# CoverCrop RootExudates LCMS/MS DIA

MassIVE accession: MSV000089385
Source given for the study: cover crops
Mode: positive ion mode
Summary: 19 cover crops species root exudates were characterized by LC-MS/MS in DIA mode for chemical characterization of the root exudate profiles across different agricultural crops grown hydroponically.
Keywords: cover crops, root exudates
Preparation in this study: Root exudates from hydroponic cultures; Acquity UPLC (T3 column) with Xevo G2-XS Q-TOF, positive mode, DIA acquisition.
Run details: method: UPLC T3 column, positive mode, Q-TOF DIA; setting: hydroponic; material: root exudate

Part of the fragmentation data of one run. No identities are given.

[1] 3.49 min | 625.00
120.081 : 203
175.119 : 101
177.055 : 204
207.067 : 66
229.119 : 298
251.092 : 72
348.135 : 90
383.114 : 78
394.232 : 322
409.185 : 66
433.204 : 78
496.244 : 106
503.250 : 999
504.254 : 259
506.331 : 70
532.237 : 88
538.324 : 137
603.231 : 66

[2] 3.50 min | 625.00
86.097 : 110
120.081 : 292
175.119 : 136
177.055 : 220
201.134 : 110
229.119 : 486
348.134 : 126
383.112 : 109
394.231 : 619
395.234 : 119
409.184 : 124
433.204 : 103
496.243 : 198
503.250 : 999
504.253 : 267
506.332 : 101
532.238 : 132
538.323 : 237

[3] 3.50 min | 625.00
86.097 : 194
120.081 : 376
175.118 : 222
177.055 : 201
201.135 : 178
229.118 : 911
348.134 : 231
383.113 : 195
394.231 : 999
395.234 : 198
409.184 : 258
433.204 : 174
496.244 : 380
503.250 : 841
504.252 : 218
506.332 : 192
532.238 : 173
538.324 : 448

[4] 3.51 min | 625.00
86.097 : 183
120.081 : 271
146.060 : 160
175.119 : 240
201.134 : 177
207.066 : 186
229.118 : 999
348.134 : 234
383.113 : 218
394.231 : 804
395.233 : 156
409.183 : 303
433.204 : 194
491.250 : 205
496.243 : 384
503.250 : 368
506.332 : 203
538.323 : 496

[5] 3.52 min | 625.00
86.097 : 154
120.081 : 187
175.118 : 198
201.132 : 149
207.066 : 163
229.119 : 999
230.120 : 138
348.135 : 201
383.112 : 176
394.231 : 579
409.184 : 312
433.204 : 155
491.249 : 239
496.243 : 350
503.250 : 174
506.331 : 174
538.323 : 494
539.326 : 136

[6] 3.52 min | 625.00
120.081 : 148
146.060 : 128
175.119 : 214
176.071 : 129
207.066 : 155
229.118 : 999
230.120 : 127
348.134 : 171
383.113 : 163
394.230 : 477
409.183 : 310
433.203 : 124
491.249 : 171
496.243 : 367
503.250 : 161
506.330 : 186
538.323 : 517
539.326 : 141

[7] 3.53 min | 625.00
86.097 : 111
120.081 : 121
130.064 : 144
175.118 : 228
207.065 : 141
229.119 : 999
230.121 : 136
268.083 : 127
348.134 : 143
383.113 : 139
394.231 : 435
409.183 : 298
433.204 : 117
496.243 : 383
503.250 : 151
506.331 : 169
538.323 : 510
539.326 : 138

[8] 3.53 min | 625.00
120.081 : 105
130.062 : 143
175.119 : 228
207.066 : 128
211.144 : 116
229.119 : 999
230.122 : 127
348.134 : 131
383.112 : 131
394.231 : 394
409.183 : 279
433.204 : 132
496.244 : 458
497.247 : 127
503.250 : 124
506.331 : 158
538.323 : 544
539.326 : 154

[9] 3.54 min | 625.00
86.097 : 95
130.063 : 120
146.062 : 102
175.119 : 170
207.066 : 122
211.144 : 104
229.119 : 999
230.122 : 131
348.135 : 117
383.114 : 114
394.232 : 404
409.183 : 243
433.204 : 153
496.244 : 492
497.247 : 130
506.331 : 162
538.324 : 528
539.327 : 154

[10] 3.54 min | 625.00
86.097 : 101
120.081 : 98
130.059 : 154
175.119 : 135
207.066 : 104
211.144 : 107
229.119 : 999
230.122 : 122
383.113 : 116
394.231 : 460
395.235 : 94
409.183 : 251
433.204 : 149
496.244 : 495
497.246 : 147
506.332 : 166
538.323 : 520
539.326 : 140

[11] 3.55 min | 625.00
86.097 : 85
114.093 : 85
152.069 : 90
175.119 : 99
211.145 : 108
229.119 : 999
230.121 : 120
383.113 : 87
394.231 : 566
395.234 : 112
409.183 : 274
410.190 : 82
433.204 : 97
496.244 : 486
497.247 : 131
506.331 : 132
538.323 : 544
539.326 : 148

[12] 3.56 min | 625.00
114.093 : 67
132.066 : 62
175.119 : 66
211.144 : 100
229.119 : 999
230.122 : 117
383.113 : 67
394.231 : 482
395.234 : 94
409.183 : 270
410.190 : 73
471.355 : 70
496.244 : 417
497.246 : 112
506.331 : 117
538.324 : 513
539.326 : 147
560.305 : 71

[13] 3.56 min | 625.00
132.067 : 66
167.063 : 64
211.144 : 100
229.119 : 999
230.122 : 128
383.113 : 61
393.209 : 73
394.231 : 332
395.234 : 65
396.202 : 70
409.183 : 222
410.189 : 63
496.244 : 376
497.248 : 104
506.331 : 100
538.323 : 547
539.326 : 151
560.305 : 73

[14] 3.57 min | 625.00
132.067 : 68
151.040 : 53
167.063 : 71
211.144 : 104
229.119 : 999
230.121 : 121
383.113 : 57
393.209 : 124
394.230 : 213
396.203 : 79
409.183 : 188
479.219 : 51
496.244 : 360
497.247 : 104
506.331 : 101
538.324 : 536
539.327 : 157
560.306 : 66

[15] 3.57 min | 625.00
128.051 : 61
132.066 : 65
151.040 : 54
167.062 : 67
211.144 : 101
229.118 : 999
230.122 : 127
383.113 : 58
393.210 : 195
394.229 : 178
396.202 : 66
409.183 : 156
496.244 : 421
497.248 : 119
506.331 : 115
538.323 : 563
539.326 : 158
560.305 : 67

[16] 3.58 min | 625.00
128.051 : 79
132.066 : 68
167.063 : 72
211.144 : 101
229.119 : 999
230.122 : 132
383.113 : 73
393.210 : 322
394.227 : 212
407.189 : 60
409.183 : 115
479.220 : 67
496.244 : 525
497.248 : 152
506.331 : 147
538.324 : 553
539.327 : 148
560.305 : 73

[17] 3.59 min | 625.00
128.051 : 114
132.067 : 76
151.040 : 85
167.062 : 94
211.145 : 105
229.119 : 999
230.122 : 129
383.113 : 82
393.210 : 495
394.227 : 327
409.183 : 80
471.354 : 94
479.220 : 93
496.244 : 787
497.248 : 222
506.331 : 245
538.324 : 545
539.327 : 151

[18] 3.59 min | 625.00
128.051 : 108
151.040 : 156
167.062 : 136
211.144 : 85
229.119 : 785
230.122 : 100
383.113 : 87
393.210 : 634
394.227 : 470
395.231 : 82
471.354 : 107
479.220 : 127
496.244 : 999
497.247 : 274
506.331 : 362
507.334 : 89
538.323 : 429
539.327 : 115

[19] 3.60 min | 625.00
128.052 : 61
151.040 : 176
167.062 : 134
229.119 : 464
383.113 : 70
393.210 : 573
394.227 : 393
395.231 : 76
408.144 : 70
471.354 : 83
478.234 : 76
479.220 : 121
496.244 : 999
497.247 : 286
506.331 : 318
507.334 : 81
538.324 : 251
539.327 : 70

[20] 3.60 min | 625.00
151.040 : 133
167.062 : 120
175.119 : 50
229.119 : 268
383.112 : 54
393.209 : 523
394.226 : 277
395.230 : 49
408.145 : 74
471.354 : 54
478.233 : 65
479.221 : 124
496.244 : 999
497.248 : 283
498.250 : 50
506.331 : 223
507.334 : 56
538.323 : 134

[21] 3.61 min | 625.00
151.040 : 77
167.062 : 89
175.119 : 43
207.066 : 42
229.119 : 154
325.108 : 50
383.113 : 48
393.210 : 516
394.224 : 198
408.145 : 73
478.233 : 72
479.221 : 123
496.244 : 999
497.247 : 284
498.252 : 53
506.331 : 171
507.334 : 46
538.323 : 75

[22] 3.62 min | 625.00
167.062 : 60
175.119 : 41
195.092 : 47
207.067 : 41
229.119 : 90
325.108 : 48
383.113 : 46
393.209 : 503
394.222 : 173
408.145 : 72
478.233 : 64
479.220 : 120
496.243 : 999
497.247 : 291
498.251 : 53
506.330 : 200
507.334 : 53
538.322 : 41

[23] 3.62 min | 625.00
167.064 : 44
175.119 : 43
195.092 : 49
229.119 : 62
325.107 : 48
383.112 : 42
393.209 : 476
394.223 : 177
396.202 : 53
407.186 : 42
408.144 : 72
478.233 : 69
479.219 : 119
496.244 : 999
497.247 : 292
498.252 : 54
506.331 : 227
507.333 : 52

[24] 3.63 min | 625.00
120.081 : 39
175.119 : 40
229.119 : 37
325.107 : 49
383.112 : 44
393.209 : 481
394.226 : 248
395.229 : 45
396.203 : 49
407.187 : 45
408.145 : 76
478.234 : 67
479.220 : 117
496.244 : 999
497.248 : 286
498.253 : 54
506.331 : 178
507.334 : 42

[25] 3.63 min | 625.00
175.118 : 37
207.066 : 37
325.107 : 48
383.113 : 37
393.209 : 634
394.225 : 302
395.228 : 56
396.204 : 36
407.187 : 62
408.145 : 79
409.181 : 33
478.233 : 67
479.220 : 122
496.244 : 999
496.470 : 33
497.247 : 288
498.254 : 58
506.331 : 111

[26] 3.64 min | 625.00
120.081 : 33
133.087 : 34
207.066 : 33
325.107 : 45
351.089 : 35
383.112 : 35
393.209 : 940
394.222 : 294
395.224 : 52
407.187 : 89
408.145 : 69
409.183 : 51
478.233 : 64
479.220 : 121
496.244 : 999
497.247 : 284
498.253 : 55
506.331 : 64

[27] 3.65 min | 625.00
133.086 : 36
207.066 : 36
325.107 : 47
351.088 : 36
383.113 : 34
393.209 : 944
394.218 : 221
395.219 : 35
407.186 : 81
408.145 : 76
409.182 : 52
478.233 : 66
479.220 : 126
496.244 : 999
496.469 : 34
497.247 : 292
498.252 : 58
506.330 : 47

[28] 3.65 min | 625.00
207.066 : 34
325.107 : 49
351.088 : 38
383.113 : 31
393.210 : 592
394.217 : 122
407.186 : 47
408.145 : 79
409.181 : 35
478.234 : 72
479.220 : 125
480.223 : 34
496.244 : 999
496.470 : 35
497.248 : 299
498.253 : 56
506.331 : 42

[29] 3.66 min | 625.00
207.066 : 32
325.108 : 49
351.088 : 34
393.210 : 248
394.216 : 49
408.145 : 76
478.233 : 72
479.221 : 131
480.221 : 31
496.245 : 999
496.470 : 36
497.248 : 292
498.253 : 58
506.331 : 45

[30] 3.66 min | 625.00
207.066 : 32
325.107 : 50
351.088 : 36
393.210 : 86
408.145 : 82
425.171 : 32
478.234 : 73
479.221 : 135
480.223 : 34
496.245 : 999
496.470 : 37
497.247 : 307
498.254 : 59
506.331 : 53
